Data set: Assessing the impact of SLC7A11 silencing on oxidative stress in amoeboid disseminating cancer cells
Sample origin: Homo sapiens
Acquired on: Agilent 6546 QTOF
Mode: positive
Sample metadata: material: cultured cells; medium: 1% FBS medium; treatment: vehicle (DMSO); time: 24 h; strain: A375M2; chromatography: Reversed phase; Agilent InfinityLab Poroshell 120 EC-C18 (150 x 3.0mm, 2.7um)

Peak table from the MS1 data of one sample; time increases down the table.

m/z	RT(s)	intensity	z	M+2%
1152.212	628	7.0e3	-	-
1014.498	628	6.4e3	2	-
1239.077	628	6.2e3	-	-
1083.735	628	6.1e3	-	-
1017.998	628	5.7e3	-	-
1153.567	628	5.6e3	-	-
1159.358	629	1.0e4	-	-
1014.687	629	1.0e4	-	-
1150.698	629	8.5e3	-	-
1082.537	629	8.5e3	-	-
757.442	629	8.4e3	-	-
1090.602	629	7.5e3	-	-
1082.144	629	7.1e3	3	-
1150.518	629	6.4e3	-	-
1172.010	629	6.1e3	-	-
1083.867	629	5.7e3	-	-
1082.265	630	1.2e4	-	-
1159.720	630	9.0e3	-	-
1082.069	630	8.9e3	3	-
1014.627	630	8.1e3	-	-
1014.752	630	8.0e3	-	-
1172.066	630	5.8e3	-	-
1159.368	630	5.7e3	-	-
1161.141	630	5.3e3	-	-
1082.274	631	1.2e4	-	-
195.111	631	1.0e4	-	-
1014.697	631	6.8e3	-	-
1074.089	631	5.3e3	-	-
1168.287	631	5.1e3	-	-
214.926	632	1.3e4	-	-
1159.653	632	7.2e3	-	-
745.413	633	2.8e4	1	-
1159.504	633	7.6e3	-	-
655.232	636	9.1e3	1	-
414.127	638	1.1e4	-	-
126.126	638	7.4e3	-	-
269.110	638	6.4e3	-	-
406.214	639	2.4e4	2	-
701.488	639	8.6e3	-	-
249.155	639	8.0e3	-	-
